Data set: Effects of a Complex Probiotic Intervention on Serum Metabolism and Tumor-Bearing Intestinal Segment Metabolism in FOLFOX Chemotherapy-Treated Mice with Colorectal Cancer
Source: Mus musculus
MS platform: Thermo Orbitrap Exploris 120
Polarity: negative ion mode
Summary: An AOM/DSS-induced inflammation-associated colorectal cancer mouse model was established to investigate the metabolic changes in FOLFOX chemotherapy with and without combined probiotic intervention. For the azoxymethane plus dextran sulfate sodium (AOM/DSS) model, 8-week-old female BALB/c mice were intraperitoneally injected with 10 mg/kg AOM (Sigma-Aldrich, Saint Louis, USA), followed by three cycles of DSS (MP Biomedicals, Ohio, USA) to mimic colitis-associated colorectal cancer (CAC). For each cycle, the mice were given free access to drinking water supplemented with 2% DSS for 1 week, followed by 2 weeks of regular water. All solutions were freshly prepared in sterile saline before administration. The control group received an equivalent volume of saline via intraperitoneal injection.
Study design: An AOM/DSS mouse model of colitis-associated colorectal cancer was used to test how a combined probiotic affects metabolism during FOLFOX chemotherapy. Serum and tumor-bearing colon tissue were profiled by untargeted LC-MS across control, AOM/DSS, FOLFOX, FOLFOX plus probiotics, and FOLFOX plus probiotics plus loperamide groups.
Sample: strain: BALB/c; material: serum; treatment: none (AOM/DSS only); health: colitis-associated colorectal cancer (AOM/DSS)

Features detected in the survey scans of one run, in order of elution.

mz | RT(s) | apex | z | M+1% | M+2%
435.029 | 183 | 9.0e4 | - | - | -
171.005 | 183 | 8.5e4 | - | - | -
670.835 | 183 | 8.4e4 | - | - | -
842.749 | 183 | 8.4e4 | - | - | -
510.883 | 183 | 8.4e4 | - | - | -
787.764 | 183 | 8.0e4 | - | - | -
839.826 | 183 | 7.9e4 | - | - | -
608.908 | 183 | 7.6e4 | - | - | -
824.721 | 183 | 7.5e4 | - | - | -
494.955 | 183 | 7.1e4 | - | - | -
200.032 | 183 | 7.1e4 | - | - | -
132.946 | 183 | 7.0e4 | - | - | -
103.956 | 183 | 6.9e4 | - | - | -
207.050 | 183 | 6.7e4 | - | - | -
465.967 | 183 | 6.7e4 | - | - | -
572.858 | 183 | 6.5e4 | - | - | -
287.050 | 183 | 6.1e4 | - | - | -
215.014 | 183 | 5.9e4 | - | - | -
122.024 | 183 | 5.8e4 | - | - | -
1022.666 | 183 | 5.7e4 | - | - | -
415.305 | 183 | 5.4e4 | - | - | -
144.066 | 183 | 5.0e4 | - | - | -
338.967 | 183 | 5.0e4 | - | - | -
924.692 | 183 | 4.7e4 | - | - | -
768.810 | 183 | 4.6e4 | - | - | -
145.097 | 183 | 4.6e4 | - | - | -
170.022 | 183 | 3.9e4 | - | - | -
643.087 | 183 | 3.3e4 | - | - | -
294.118 | 183 | 1.3e6 | 1 | 10 | -
392.878 | 183 | 9.5e5 | 1 | 8 | 28
407.985 | 183 | 8.2e5 | - | - | -
505.962 | 183 | 8.0e5 | - | - | -
294.902 | 183 | 6.8e5 | - | - | -
490.855 | 183 | 6.7e5 | 1 | 11 | 30
267.074 | 183 | 6.1e5 | - | - | -
114.980 | 183 | 5.4e5 | - | - | -
221.030 | 183 | 4.3e5 | - | - | -
603.939 | 183 | 3.8e5 | - | - | -
159.965 | 183 | 3.6e5 | - | - | -
242.042 | 183 | 3.6e5 | - | - | -
158.969 | 183 | 3.3e5 | - | - | -
115.059 | 183 | 3.2e5 | - | - | -
310.008 | 183 | 3.2e5 | - | - | -
215.007 | 183 | 2.9e5 | - | - | -
353.208 | 183 | 2.4e5 | 1 | 26 | -
249.024 | 183 | 2.1e5 | - | - | -
550.874 | 183 | 1.9e5 | - | - | -
714.894 | 183 | 1.7e5 | - | - | -
409.983 | 183 | 1.7e5 | - | - | -
391.151 | 183 | 1.7e5 | - | - | -
463.952 | 183 | 1.4e5 | - | - | -
741.850 | 183 | 1.4e5 | - | - | -
221.154 | 183 | 1.3e5 | - | - | -
742.774 | 183 | 1.3e5 | - | - | -
217.011 | 183 | 1.2e5 | - | - | -
352.211 | 183 | 1.2e5 | - | - | -
561.928 | 183 | 1.2e5 | - | - | -
984.714 | 183 | 1.2e5 | - | - | -
744.774 | 183 | 9.5e4 | - | - | -
453.894 | 183 | 9.4e4 | - | - | -
886.734 | 183 | 9.3e4 | - | - | -
154.061 | 183 | 9.1e4 | - | - | -
396.978 | 183 | 8.7e4 | - | - | -
292.102 | 183 | 8.5e4 | - | - | -
198.017 | 183 | 8.3e4 | - | - | -
159.029 | 183 | 8.3e4 | - | - | -
355.917 | 183 | 7.7e4 | - | - | -
137.024 | 183 | 7.6e4 | - | - | -
643.874 | 183 | 7.1e4 | - | - | -
826.714 | 183 | 6.9e4 | - | - | -
148.040 | 183 | 6.9e4 | - | - | -
922.696 | 183 | 6.3e4 | - | - | -
283.104 | 183 | 6.2e4 | - | - | -
202.938 | 183 | 6.2e4 | - | - | -
140.034 | 183 | 6.0e4 | - | - | -
216.077 | 183 | 5.9e4 | - | - | -
412.906 | 183 | 5.7e4 | - | - | -
149.944 | 183 | 5.6e4 | - | - | -
235.082 | 183 | 5.1e4 | - | - | -
144.973 | 183 | 5.1e4 | - | - | -
512.931 | 183 | 4.8e4 | - | - | -
249.061 | 183 | 4.7e4 | - | - | -
689.782 | 183 | 4.0e4 | - | - | -
574.816 | 183 | 3.5e4 | - | - | -
171.056 | 183 | 3.3e4 | - | - | -
296.899 | 184 | 1.4e5 | - | - | -
262.092 | 184 | 1.2e5 | - | - | -
644.798 | 184 | 1.1e5 | - | - | -
203.093 | 184 | 7.9e4 | - | - | -
223.027 | 184 | 4.9e4 | - | - | -
447.920 | 184 | 4.6e4 | - | - | -
566.898 | 184 | 3.5e4 | - | - | -
546.822 | 185 | 1.1e5 | - | - | -
154.036 | 185 | 8.3e4 | - | - | -
726.744 | 185 | 6.6e4 | - | - | -
548.820 | 185 | 4.3e4 | - | - | -
492.834 | 185 | 3.3e4 | - | - | -
350.868 | 185 | 1.9e5 | - | - | -
448.845 | 185 | 1.4e5 | - | - | -
252.891 | 185 | 9.7e4 | - | - | -
450.843 | 185 | 5.8e4 | - | - | -
115.003 | 185 | 5.7e4 | - | - | -
112.988 | 185 | 4.8e4 | - | - | -
419.062 | 185 | 3.5e4 | - | - | -
368.108 | 185 | 3.2e4 | - | - | -
160.061 | 185 | 3.0e4 | - | - | -
129.055 | 185 | 2.9e4 | - | - | -
199.133 | 185 | 2.3e4 | - | - | -
187.072 | 186 | 3.5e5 | - | - | -
123.902 | 186 | 1.6e5 | - | - | -
334.837 | 186 | 1.1e5 | - | - | -
432.814 | 186 | 8.1e4 | - | - | -
628.767 | 186 | 6.4e4 | - | - | -
530.791 | 186 | 6.3e4 | - | - | -
139.051 | 186 | 6.0e4 | - | - | -
195.050 | 186 | 5.4e4 | - | - | -
125.899 | 186 | 5.4e4 | - | - | -
117.954 | 186 | 5.3e4 | - | - | -
132.867 | 186 | 4.8e4 | - | - | -
162.982 | 186 | 4.0e4 | - | - | -
630.770 | 186 | 3.2e4 | - | - | -
336.835 | 186 | 3.1e4 | - | - | -
434.811 | 186 | 3.0e4 | - | - | -
236.970 | 186 | 2.3e4 | - | - | -
236.860 | 187 | 1.3e5 | - | - | -
296.098 | 187 | 8.3e4 | - | - | -
376.905 | 187 | 6.4e4 | - | - | -
158.045 | 187 | 4.9e4 | - | - | -
591.807 | 187 | 4.9e4 | - | - | -
216.986 | 187 | 4.3e4 | - | - | -
493.830 | 187 | 3.9e4 | - | - | -
628.824 | 187 | 2.9e4 | - | - | -
301.216 | 187 | 2.5e4 | - | - | -
710.771 | 187 | 2.4e4 | - | - | -
549.796 | 187 | 2.4e4 | - | - | -
162.939 | 188 | 5.0e5 | - | - | -
116.035 | 188 | 4.3e5 | 1 | 5 | -
133.014 | 188 | 3.8e4 | - | - | -
164.937 | 188 | 3.7e4 | - | - | -
395.853 | 188 | 3.5e4 | - | - | -
612.793 | 188 | 3.0e4 | - | - | -
353.843 | 188 | 2.8e4 | - | - | -
451.820 | 188 | 2.5e4 | - | - | -
390.293 | 188 | 2.2e4 | - | - | -
178.035 | 188 | 2.1e4 | - | - | -
514.816 | 188 | 2.1e4 | - | - | -
196.072 | 188 | 3.3e5 | - | - | -
474.882 | 188 | 6.6e4 | - | - | -
432.871 | 188 | 4.4e4 | - | - | -
334.894 | 188 | 4.0e4 | - | - | -
495.267 | 188 | 3.9e4 | - | - | -
530.848 | 188 | 3.9e4 | - | - | -
252.061 | 188 | 3.0e4 | - | - | -
236.918 | 188 | 2.8e4 | - | - | -
575.833 | 188 | 2.8e4 | - | - | -
325.088 | 188 | 2.7e4 | - | - | -
242.051 | 189 | 4.7e5 | 1 | 7 | 3
278.928 | 189 | 4.8e4 | - | - | -
103.003 | 189 | 4.7e4 | - | - | -
416.840 | 189 | 2.3e4 | - | - | -
240.035 | 189 | 2.2e4 | - | - | -
255.218 | 189 | 2.1e4 | - | - | -
173.944 | 189 | 2.0e4 | - | - | -
341.082 | 190 | 1.9e5 | 1 | 10 | -
253.056 | 190 | 5.3e4 | - | - | -
318.863 | 190 | 3.0e4 | - | - | -
477.857 | 190 | 2.5e4 | - | - | -
88.040 | 191 | 2.2e5 | - | - | -
173.056 | 191 | 1.3e5 | - | - | -
413.166 | 191 | 4.0e4 | - | - | -
145.061 | 191 | 2.4e4 | - | - | -
163.024 | 191 | 2.3e4 | - | - | -
398.122 | 191 | 2.2e4 | - | - | -
236.004 | 192 | 2.4e4 | - | - | -
458.908 | 193 | 3.1e4 | - | - | -
379.879 | 193 | 2.9e4 | - | - | -
556.885 | 193 | 2.7e4 | - | - | -
181.014 | 193 | 2.2e4 | - | - | -
199.097 | 193 | 8.7e4 | - | - | -
271.154 | 193 | 3.4e4 | - | - | -
170.056 | 193 | 3.1e4 | - | - | -
324.071 | 195 | 2.2e5 | - | - | -
201.112 | 195 | 9.2e4 | - | - | -
254.014 | 195 | 5.4e4 | - | - | -
360.931 | 195 | 4.0e4 | - | - | -
229.082 | 196 | 6.1e4 | - | - | -
442.934 | 196 | 3.0e4 | - | - | -
458.965 | 196 | 2.2e4 | - | - | -
246.980 | 198 | 1.2e6 | - | - | -
884.952 | 198 | 6.6e5 | - | - | -
537.014 | 198 | 1.6e6 | - | - | -
455.011 | 198 | 1.5e6 | - | - | -
533.989 | 198 | 1.3e6 | - | - | -
874.984 | 198 | 1.2e6 | - | - | -
171.027 | 198 | 9.7e5 | - | - | -
669.977 | 198 | 9.7e5 | - | - | -
567.003 | 198 | 9.5e5 | - | - | -
485.001 | 198 | 9.4e5 | - | - | -
291.006 | 198 | 8.0e5 | - | - | -
1050.969 | 198 | 7.2e5 | - | - | -
649.006 | 198 | 7.1e5 | - | - | -
155.032 | 198 | 3.8e5 | - | - | -
1190.513 | 199 | 1.8e6 | 2 | 72 | -
373.009 | 199 | 1.7e6 | - | - | -
91.222 | 199 | 1.3e6 | - | - | -
576.996 | 199 | 1.2e6 | - | - | -
915.985 | 199 | 1.1e6 | - | - | -
701.019 | 199 | 9.6e5 | - | - | -
96.757 | 199 | 7.1e5 | - | - | -
1152.382 | 199 | 6.4e5 | - | - | -
472.002 | 199 | 5.1e5 | - | - | -
1132.971 | 199 | 5.1e5 | - | - | -
444.982 | 199 | 5.0e5 | - | - | -
86.667 | 199 | 3.7e5 | - | - | -
337.234 | 199 | 2.9e5 | - | - | -
1120.488 | 200 | 1.8e6 | 2 | 81 | -
70.449 | 200 | 1.6e6 | - | - | -
97.671 | 200 | 1.5e6 | - | - | -
79.560 | 200 | 1.2e6 | - | - | -
619.017 | 200 | 1.1e6 | - | - | -
106.783 | 200 | 9.9e5 | - | - | -
109.445 | 200 | 8.7e5 | - | - | -
1125.384 | 200 | 8.5e5 | - | - | -
1133.040 | 200 | 7.2e5 | - | - | -
565.045 | 200 | 6.3e5 | - | - | -
1168.695 | 200 | 6.3e5 | - | - | -
494.993 | 200 | 6.2e5 | - | - | -
115.894 | 200 | 6.1e5 | - | - | -
94.447 | 200 | 6.0e5 | - | - | -
88.671 | 200 | 5.7e5 | - | - | -
99.003 | 200 | 5.4e5 | - | - | -
1179.719 | 200 | 5.4e5 | 3 | 128 | -
103.558 | 200 | 5.2e5 | - | - | -
731.009 | 200 | 5.0e5 | - | - | -
117.257 | 200 | 4.9e5 | - | - | -
85.335 | 200 | 4.4e5 | - | - | -
76.256 | 200 | 4.4e5 | - | - | -
70.560 | 200 | 4.2e5 | - | - | -
137.758 | 200 | 4.1e5 | - | - | -
783.022 | 200 | 3.8e5 | - | - | -
95.778 | 200 | 3.7e5 | - | - | -
928.966 | 200 | 3.6e5 | - | - | -
686.516 | 200 | 1.8e6 | 2 | 52 | -
673.024 | 200 | 1.6e6 | - | - | -
100.334 | 200 | 1.0e6 | - | - | -
645.515 | 200 | 8.5e5 | - | - | -
1156.999 | 200 | 5.9e5 | - | - | -
118.557 | 200 | 5.2e5 | - | - | -
1152.719 | 200 | 4.8e5 | - | - | -
89.891 | 200 | 4.7e5 | - | - | -
108.114 | 200 | 3.8e5 | - | - | -
116.972 | 200 | 3.6e5 | - | - | -
91.334 | 200 | 3.2e5 | - | - | -
72.999 | 201 | 1.7e6 | - | - | -
1131.969 | 201 | 1.5e6 | - | - | -
82.111 | 201 | 1.4e6 | - | - | -
127.000 | 201 | 1.4e6 | - | - | -
1173.473 | 201 | 9.9e5 | 2 | 93 | -
417.035 | 201 | 5.5e5 | - | - | -
499.038 | 201 | 5.0e5 | - | - | -
77.555 | 201 | 4.8e5 | - | - | -
401.040 | 201 | 4.7e5 | - | - | -
1050.467 | 202 | 1.5e6 | - | - | -
1091.470 | 202 | 1.4e6 | 2 | 89 | -
927.465 | 202 | 1.3e6 | 2 | 108 | -
1009.468 | 202 | 1.2e6 | 2 | 128 | -
1102.946 | 202 | 1.1e6 | - | - | -
1132.471 | 202 | 8.9e5 | - | - | -
1144.452 | 202 | 8.7e5 | - | - | -
140.972 | 202 | 8.6e5 | - | - | -
717.992 | 202 | 8.5e5 | - | - | -
141.059 | 202 | 7.7e5 | - | - | -
141.033 | 202 | 6.8e5 | - | - | -
142.016 | 202 | 6.1e5 | - | - | -
141.030 | 202 | 5.6e5 | - | - | -
82.003 | 202 | 5.3e5 | - | - | -
73.029 | 202 | 3.6e5 | - | - | -
635.987 | 202 | 1.8e6 | 2 | 49 | -
845.461 | 202 | 1.8e6 | 2 | 79 | -
594.987 | 202 | 1.7e6 | - | - | -
1020.945 | 202 | 1.6e6 | - | - | -
979.944 | 202 | 1.5e6 | 2 | 60 | -
968.465 | 202 | 1.4e6 | - | - | -
886.463 | 202 | 1.4e6 | - | - | -
729.971 | 202 | 1.4e6 | - | - | -
676.990 | 202 | 1.3e6 | - | - | -
545.970 | 202 | 1.3e6 | - | - | -
1061.947 | 202 | 1.2e6 | 2 | 97 | -
575.492 | 202 | 1.2e6 | - | - | -
1114.930 | 202 | 1.1e6 | - | - | -
942.994 | 202 | 1.0e6 | - | - | -
966.954 | 202 | 1.0e6 | - | - | -
898.444 | 202 | 9.7e5 | - | - | -
763.459 | 202 | 9.6e5 | 2 | 81 | -
553.983 | 202 | 8.2e5 | - | - | -
1021.448 | 202 | 7.6e5 | - | - | -
511.024 | 202 | 7.3e5 | - | - | -
939.446 | 202 | 6.5e5 | 2 | 69 | -
223.030 | 202 | 6.5e5 | - | - | -
1048.958 | 202 | 6.5e5 | - | - | -
823.954 | 202 | 6.1e5 | - | - | -
607.469 | 202 | 3.7e5 | - | - | -
553.010 | 202 | 3.7e5 | - | - | -
606.968 | 203 | 1.6e6 | - | - | -
950.924 | 203 | 1.5e6 | - | - | -
744.061 | 203 | 1.5e6 | - | - | -
856.940 | 203 | 1.4e6 | 1 | 26 | -
1032.926 | 203 | 1.2e6 | - | - | -
868.920 | 203 | 1.2e6 | - | - | -
884.952 | 203 | 1.1e6 | - | - | -
815.939 | 203 | 1.1e6 | 2 | 64 | -
770.974 | 203 | 1.0e6 | - | - | -
639.953 | 203 | 1.0e6 | - | - | -
991.926 | 203 | 9.7e5 | 1 | 31 | -
782.954 | 203 | 8.8e5 | - | - | -
689.471 | 203 | 8.4e5 | - | - | -
587.473 | 203 | 8.1e5 | - | - | -
857.443 | 203 | 7.0e5 | 2 | 52 | -
722.458 | 203 | 6.9e5 | - | - | -
389.998 | 203 | 6.4e5 | - | - | -
802.949 | 203 | 5.9e5 | - | - | -
700.951 | 203 | 5.9e5 | - | - | -
565.966 | 203 | 5.7e5 | - | - | -
730.473 | 203 | 5.4e5 | - | - | -
876.937 | 203 | 5.4e5 | - | - | -
648.470 | 203 | 5.1e5 | - | - | -
402.998 | 203 | 4.8e5 | - | - | -
595.489 | 203 | 4.7e5 | - | - | -
677.492 | 203 | 3.9e5 | - | - | -
640.455 | 203 | 3.2e5 | - | - | -
252.045 | 204 | 1.5e6 | - | - | -
774.937 | 204 | 1.0e6 | - | - | -
604.016 | 204 | 1.0e6 | - | - | -
741.951 | 204 | 7.3e5 | 2 | 56 | -
733.936 | 204 | 6.7e5 | - | - | -
456.043 | 204 | 6.7e5 | - | - | -
909.922 | 204 | 6.2e5 | - | - | -
681.456 | 204 | 5.7e5 | 2 | 101 | -
522.015 | 204 | 5.4e5 | - | - | -
538.045 | 204 | 4.7e5 | - | - | -
1044.907 | 204 | 4.2e5 | - | - | -
827.921 | 204 | 4.0e5 | - | - | -
794.934 | 204 | 3.5e5 | - | - | -
734.439 | 204 | 2.7e5 | - | - | -
753.933 | 204 | 2.7e5 | - | - | -
113.024 | 204 | 2.6e5 | - | - | -
869.423 | 204 | 2.0e5 | - | - | -
540.075 | 204 | 1.7e6 | - | - | -
622.078 | 204 | 1.0e6 | - | - | -
704.080 | 204 | 7.0e5 | - | - | -
692.935 | 204 | 5.8e5 | - | - | -
101.024 | 204 | 5.4e5 | - | - | -
215.039 | 204 | 5.1e5 | - | - | -
720.947 | 204 | 5.0e5 | - | - | -
179.055 | 204 | 4.3e5 | - | - | -
119.016 | 204 | 4.1e5 | - | - | -
921.904 | 204 | 3.0e5 | - | - | -
712.930 | 204 | 2.7e5 | - | - | -
504.969 | 204 | 2.6e5 | - | - | -
566.467 | 204 | 1.5e5 | - | - | -
130.061 | 205 | 1.6e6 | - | - | -
294.067 | 205 | 1.4e6 | - | - | -
646.039 | 205 | 1.2e6 | - | - | -
480.054 | 205 | 1.0e6 | - | - | -
398.051 | 205 | 1.0e6 | - | - | -
728.041 | 205 | 9.3e5 | - | - | -
234.046 | 205 | 8.0e5 | - | - | -
562.057 | 205 | 7.2e5 | - | - | -
316.049 | 205 | 7.1e5 | - | - | -
152.043 | 205 | 6.3e5 | - | - | -
263.096 | 205 | 4.7e5 | - | - | -
482.034 | 205 | 3.9e5 | - | - | -
618.948 | 205 | 3.8e5 | - | - | -
651.934 | 205 | 3.5e5 | - | - | -
116.071 | 205 | 2.4e5 | - | - | -
112.051 | 205 | 2.1e5 | - | - | -
880.901 | 205 | 1.7e5 | - | - | -
908.912 | 205 | 1.7e5 | - | - | -
361.234 | 205 | 9.5e4 | - | - | -
450.978 | 206 | 1.7e6 | - | - | -
172.957 | 206 | 1.6e6 | - | - | -
598.952 | 206 | 1.2e6 | 1 | 19 | -
786.918 | 206 | 5.9e5 | - | - | -
638.944 | 206 | 4.4e5 | - | - | -
196.993 | 206 | 3.9e5 | - | - | -
557.951 | 206 | 3.8e5 | - | - | -
745.917 | 206 | 3.0e5 | - | - | -
671.931 | 206 | 2.9e5 | - | - | -
630.929 | 206 | 2.3e5 | - | - | -
577.946 | 206 | 2.2e5 | - | - | -
103.040 | 206 | 2.0e5 | - | - | -
299.005 | 206 | 1.9e5 | - | - | -
94.980 | 206 | 1.7e5 | - | - | -
765.914 | 206 | 1.6e5 | - | - | -
798.899 | 206 | 1.5e5 | - | - | -
839.900 | 206 | 1.3e5 | - | - | -
99.008 | 206 | 1.2e5 | - | - | -
746.419 | 206 | 1.2e5 | - | - | -
508.965 | 206 | 1.1e5 | - | - | -
713.434 | 206 | 1.1e5 | - | - | -
